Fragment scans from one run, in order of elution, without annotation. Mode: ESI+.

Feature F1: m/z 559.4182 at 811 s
73.0642 20
102.0646 26
177.1104 24
203.1048 42
221.1405 31
265.1653 18
279.8199 21
308.8331 12
309.2759 12
335.1175 22
342.2174 40
353.7163 17
354.2172 16
362.0024 16
388.1803 16
398.2438 20
441.2614 17
485.2703 36
506.3029 18
518.3119 34
529.2759 21
543.6140 19
549.8849 41
549.9814 34
550.7234 17
550.8754 14
551.5862 26
552.0864 13
555.7349 14
557.2248 35
559.4182 999

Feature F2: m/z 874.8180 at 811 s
210.1138 11
598.7125 20
614.3331 7
762.0073 11
774.1092 13
788.0551 8
790.3498 11
832.4154 7
861.1877 10
862.8464 9
867.3113 28
868.3757 27
869.7592 27
869.9225 17
870.5686 27
870.9927 27
871.4866 53
871.8854 21
872.4349 12
872.7932 27
873.0239 26
873.2192 6
874.8193 999

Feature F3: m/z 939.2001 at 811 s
529.7143 9
794.1012 6
852.7166 8
896.7722 6
901.9847 26
918.8653 16
930.8733 7
931.3930 34
931.5006 10
931.9180 26
933.9412 8
934.2649 33
934.4210 14
934.5389 7
934.9495 27
936.4337 34
936.5744 6
937.2869 34
937.5341 36
937.6903 49
939.1987 999

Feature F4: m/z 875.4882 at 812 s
280.1566 16
544.2729 7
593.6332 13
599.3102 7
753.5113 17
793.1033 21
821.3776 31
837.5715 13
845.2897 7
848.7649 16
852.6876 31
855.6044 16
867.2915 31
868.9325 10
869.3866 31
871.1022 30
872.0338 31
872.1342 7
873.1747 27
873.3152 23
873.4570 9
873.5761 13
873.7335 63
873.8206 13
873.8665 11
875.4893 999

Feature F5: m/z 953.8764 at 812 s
430.4878 11
765.0438 9
917.2095 31
936.1683 28
936.9318 8
938.6639 33
938.7712 6
941.1673 31
945.5273 31
950.8340 54
951.4111 31
951.9106 26
951.9697 35
952.1949 31
952.3704 33
953.8748 999

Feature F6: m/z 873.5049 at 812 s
603.0328 12
617.3493 27
695.0328 10
778.3630 20
797.1077 7
816.0737 9
840.9160 36
842.2405 14
842.5655 36
847.4681 29
860.5106 35
861.9133 8
864.9232 13
865.4108 10
866.0570 10
868.5657 36
869.6847 33
870.0297 7
870.1802 27
871.3384 40
871.4633 8
871.5978 9
871.6696 71
871.8864 35
871.9874 21
873.5042 999

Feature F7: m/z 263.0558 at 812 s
186.9892 98
198.9395 23
228.8848 49
230.8896 138
230.9711 43
231.0671 156
231.0841 83
231.8507 15
263.0554 999

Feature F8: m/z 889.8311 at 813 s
89.0608 7
761.3665 17
768.7859 6
790.0842 9
823.7087 9
832.2963 7
867.1814 11
867.7253 5
876.0142 23
880.0353 23
880.6556 23
884.1645 6
884.3148 15
884.8284 12
887.8674 25
887.9248 31
888.2514 53
889.8322 999

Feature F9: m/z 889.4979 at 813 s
311.6677 11
467.4655 11
773.6669 9
857.6294 7
868.8130 12
879.4811 14
880.9181 24
882.3759 24
883.1678 10
883.7917 33
886.8580 57
889.4985 999

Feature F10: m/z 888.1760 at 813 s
73.0658 6
89.0601 14
176.9585 7
661.2960 13
696.2229 28
837.6386 19
856.3545 29
873.2935 29
876.2401 13
877.0079 29
879.7078 10
882.0844 28
882.1397 18
883.5378 27
884.4012 29
884.4608 37
884.8600 30
884.9478 6
885.0732 22
886.0148 29
886.1349 23
886.4415 29
888.1782 999

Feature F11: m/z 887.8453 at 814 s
73.0276 10
133.0818 13
166.0909 20
210.1167 9
579.1513 26
617.3292 8
657.0882 26
663.3958 14
723.4407 8
751.7225 7
761.4053 25
782.8049 8
845.6527 13
874.1754 7
875.4938 14
879.4366 35
881.7858 13
884.1507 35
885.9901 35
886.2897 35
887.8447 999

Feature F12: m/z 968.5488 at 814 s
83.0456 5
702.3668 12
784.2870 28
784.3907 10
785.4481 28
787.8351 28
787.9650 5
930.2794 13
947.1919 13
948.3964 29
948.5079 16
955.2291 5
959.7209 26
960.1851 23
960.2480 33
963.2720 21
964.4683 13
964.5793 12
964.7053 25
966.7701 27
968.5498 999

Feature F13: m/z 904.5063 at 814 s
211.1218 26
474.3810 11
480.5267 11
620.9319 15
760.6327 7
767.0880 12
806.5923 10
823.5211 17
858.7350 7
872.2812 25
878.8586 23
883.4977 18
889.4788 8
893.9874 11
899.0694 7
899.2562 25
899.7875 13
899.8210 7
900.9047 8
901.7204 12
901.9973 27
902.1340 8
902.4921 26
902.7114 28
902.8488 22
904.5057 999

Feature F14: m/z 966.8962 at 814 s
87.0442 20
550.7451 6
791.9521 6
890.9308 33
919.5750 36
919.6778 6
925.7549 17
931.9442 6
938.9780 34
941.4827 6
941.5229 8
942.8335 7
948.6236 7
952.1613 8
954.8329 9
958.3623 21
960.5051 7
961.9212 36
963.0607 36
964.4200 36
964.9089 36
965.0287 6
966.8950 999

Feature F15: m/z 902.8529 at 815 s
201.1138 14
254.1601 7
724.0629 11
740.9781 8
744.8074 7
796.6217 12
828.2570 29
863.9413 8
870.3865 28
872.0010 29
874.3585 29
883.9550 28
884.7770 29
885.9796 28
894.1000 14
896.3381 22
896.9232 28
898.5463 28
898.6437 6
899.7092 28
900.0856 35
900.8127 23
900.9670 46
902.8542 999

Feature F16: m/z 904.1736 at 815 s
211.2041 15
518.2718 13
872.4852 24
873.1531 12
874.2000 9
875.2382 7
875.6555 7
876.2288 7
876.7565 18
884.7174 24
893.9332 25
896.9246 23
898.1966 7
898.4836 24
899.4811 13
902.0902 25
902.3741 26
902.4661 26
902.5584 26
904.1724 999

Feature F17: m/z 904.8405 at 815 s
73.0268 12
790.4164 34
832.9467 7
845.9761 14
870.5375 8
874.1302 14
894.6472 10
901.9557 33
902.8981 13
903.1346 27
903.2748 12
903.3219 11
904.8433 999

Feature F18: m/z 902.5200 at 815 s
427.2083 19
695.8192 33
729.4150 11
782.1637 8
858.9641 31
868.7183 9
888.1749 9
892.6988 27
894.8606 33
894.9911 16
896.0197 8
896.8929 32
896.9725 35
897.8818 33
898.1423 8
899.0284 9
899.1586 33
899.7808 7
899.8433 8
900.3547 6
900.4100 14
902.5175 999

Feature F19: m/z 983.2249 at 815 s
66.9467 7
493.7483 14
841.0458 17
866.6232 13
894.9464 11
911.6657 30
930.4131 29
939.8281 11
957.9796 32
962.2028 7
962.4929 21
968.2032 10
969.0925 29
976.5110 8
979.1389 18
979.8595 21
980.2886 7
983.2260 999

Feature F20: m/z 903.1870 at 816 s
73.0635 23
210.1067 10
438.2431 5
789.4318 10
797.8611 12
842.6691 22
866.4370 28
866.5508 10
881.6285 6
890.9094 29
891.4532 21
895.1049 11
896.4049 11
898.7328 28
899.3674 6
899.6498 29
900.5436 17
900.7379 5
900.8651 29
900.9792 33
901.3536 6
901.4668 22
901.6256 12
903.1885 999

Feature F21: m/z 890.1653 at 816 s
236.0983 7
742.4116 12
768.9557 11
771.7131 10
844.2015 8
863.0358 17
867.4512 8
867.4945 22
871.3847 26
873.7855 11
875.7582 7
881.2285 10
881.8143 8
884.6171 19
884.7192 35
885.8698 21
887.0224 32
887.2095 17
887.4375 8
887.9335 8
890.1638 999

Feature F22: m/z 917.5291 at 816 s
89.0564 7
832.5778 15
841.1921 11
883.4686 6
884.3967 6
884.5872 12
885.1470 9
894.4065 23
897.1760 14
908.8718 9
910.1309 26
910.6377 30
910.7639 13
912.2525 7
913.0078 31
913.9438 25
914.0199 24
914.2864 7
915.6124 34
915.6920 18
915.7562 7
917.5298 999

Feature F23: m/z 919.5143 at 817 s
554.3032 10
660.0683 24
802.6760 20
818.8324 13
883.6872 13
886.1360 22
912.3867 7
912.9008 20
914.7386 6
915.0867 16
916.7791 28
917.5429 10
917.6945 26
917.8176 23
919.5175 999

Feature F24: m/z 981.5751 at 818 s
89.0595 9
219.1219 20
232.1279 17
358.2032 31
804.4292 16
816.2488 8
904.2039 6
961.5519 7
966.5325 18
974.2089 7
975.7615 27
975.8317 19
976.1912 7
976.7050 32
976.9789 43
977.1044 6
978.1188 7
978.7459 6
978.7940 49
978.8933 8
979.2686 42
979.7491 13
981.5743 999

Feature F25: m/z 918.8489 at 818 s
282.2714 7
742.1799 6
828.3897 5
846.3472 31
886.9200 10
888.0966 6
902.4764 19
912.5383 30
912.8240 31
912.9538 6
915.3250 23
915.4323 10
915.5772 30
916.3820 29
916.4337 34
916.9650 30
917.3287 30
918.8506 999

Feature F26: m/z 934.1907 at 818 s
851.6586 9
852.8668 26
863.0629 16
883.5921 28
889.5573 27
901.7379 11
918.8740 16
923.3502 9
927.4633 29
929.6860 13
931.9809 7
932.0532 22
932.4267 29
932.6549 28
934.1901 999

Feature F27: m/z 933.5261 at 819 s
108.0799 9
760.0272 12
806.0987 29
818.5173 8
833.9410 9
882.0020 6
890.1423 8
897.3411 6
910.9869 25
912.1821 13
913.3697 21
925.5026 17
927.9032 36
929.8500 13
930.2635 7
930.5042 30
931.2346 30
931.7820 28
933.5238 999

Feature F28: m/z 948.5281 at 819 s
67.0540 7
510.9855 20
579.2242 8
726.4816 6
847.6434 6
927.4088 28
933.2070 5
935.1870 8
943.6929 28
944.4258 22
945.2838 28
945.3652 5
945.9341 28
946.4751 6
946.5713 10
948.5318 999

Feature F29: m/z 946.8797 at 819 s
117.0934 18
188.1066 17
215.7759 28
870.1973 8
897.7393 15
922.3861 27
929.2641 28
939.1403 15
940.6472 28
942.6437 24
944.3270 12
944.4936 29
944.9255 6
945.2910 27
946.8796 999

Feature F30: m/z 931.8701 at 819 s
232.1269 9
250.1387 15
795.3735 14
801.9024 11
812.6422 8
869.0601 43
892.6348 42
907.7028 43
916.6881 9
916.8448 38
917.3289 20
921.2855 23
921.3929 21
922.5811 13
923.9474 42
924.7525 22
924.8317 48
925.5980 43
926.6329 43
926.7691 8
927.9194 44
929.5526 20
929.8176 21
930.2578 42
931.8694 999

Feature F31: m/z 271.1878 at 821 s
73.0071 16
128.8646 17
137.1311 37
206.8839 40
238.9778 80
239.0512 51
253.1251 25
253.1584 57
255.9148 146
255.9626 7
256.0027 10
271.1877 999

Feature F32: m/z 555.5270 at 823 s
256.2621 115
281.2616 50
282.2596 999
555.5260 990

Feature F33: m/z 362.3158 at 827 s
88.0746 27
132.1016 40
170.1485 34
194.1382 36
256.2623 359
257.2657 60
282.2564 111
283.2583 41
300.2885 999
301.2840 24
301.3007 28
318.2785 42
318.2974 21
326.2847 94
344.2300 32
344.2971 372
345.3010 43

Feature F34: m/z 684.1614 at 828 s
456.3642 6
543.6339 7
594.1455 6
594.6560 9
638.1559 127
638.8367 6
639.1533 11
661.9512 8
675.5457 13
675.7236 7
681.3602 20
684.1617 999

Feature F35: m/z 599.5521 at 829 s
81.9029 29
89.0577 57
118.0915 32
201.1134 63
205.1068 44
243.1461 71
254.1407 74
265.1591 37
279.8428 65
389.2242 47
397.2372 48
455.2312 80
463.5258 51
498.5937 62
507.2978 58
538.1224 69
546.3903 28
549.7703 74
567.2577 29
567.8733 31
593.5541 154
593.5800 157
593.7529 143
594.5593 309
594.7592 257
594.9319 109
595.1978 25
599.5496 999

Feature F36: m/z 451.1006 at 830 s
64.0059 85
67.0160 74
73.0249 71
117.0551 149
117.1026 7
135.0790 14
157.0943 43
161.8295 170
161.8757 14
171.9783 50
239.1740 45
246.8926 48
256.2602 77
336.8956 7
355.9073 35
371.1608 87
389.0169 13
396.9946 16
419.2394 62
425.2250 97
441.0553 15
451.0961 999

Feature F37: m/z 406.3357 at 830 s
67.0129 27
87.0415 21
89.0615 52
132.0997 123
176.1262 25
190.1053 30
191.1250 25
256.2624 141
257.2643 92
300.2895 999
318.2955 20
344.2966 325
344.3145 290
344.8370 33
362.3234 21
388.3146 132

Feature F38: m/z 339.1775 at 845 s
55.0528 117
73.0256 256
89.0576 115
98.9758 39
113.0971 185
130.9902 35
133.0827 146
137.0941 107
151.0432 118
156.9971 45
162.0398 90
189.1575 62
190.0047 86
197.0769 159
200.9368 65
210.1505 54
221.1478 18
228.8738 55
238.1706 28
243.1734 20
251.0150 23
263.0586 91
272.9095 61
273.2768 17
275.1259 35
281.1589 30
289.0737 49
289.9547 126
293.1744 362
293.2294 18
295.0668 48
307.1873 179
307.2191 100
312.1880 16
321.2007 124
339.1762 999

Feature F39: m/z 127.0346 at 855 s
70.9772 73
76.9977 71
79.0105 45
83.0166 28
94.9724 34
95.0063 24
96.0128 43
99.0429 72
109.0241 179
110.9469 109
110.9876 6
127.0351 999

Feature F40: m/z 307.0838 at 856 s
69.0674 80
160.9903 999
161.0356 22
172.9895 102
197.0445 30
199.8322 27
205.0110 223
207.0989 96
212.9175 119
213.0118 64
231.0890 40
235.0185 104
242.8825 31
242.9171 108
243.9948 89
248.1490 69
249.1830 79
251.0213 420
251.1839 99
251.7172 28
261.1644 77
289.2039 72
297.8474 25

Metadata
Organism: Mus musculus
Instrument: 6545 Q-TOF LC/MS
Study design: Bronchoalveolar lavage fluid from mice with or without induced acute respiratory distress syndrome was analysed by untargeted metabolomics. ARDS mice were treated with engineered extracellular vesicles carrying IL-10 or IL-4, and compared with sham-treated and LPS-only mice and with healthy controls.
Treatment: IL-4 engineered extracellular vesicles
Health: ARDS (acute respiratory distress syndrome)
Extract: chloroform-methanol-water (1:3:1)
Latitude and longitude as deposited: 40.00 N, 83.02 W
Material: bronchoalveolar lavage fluid
Data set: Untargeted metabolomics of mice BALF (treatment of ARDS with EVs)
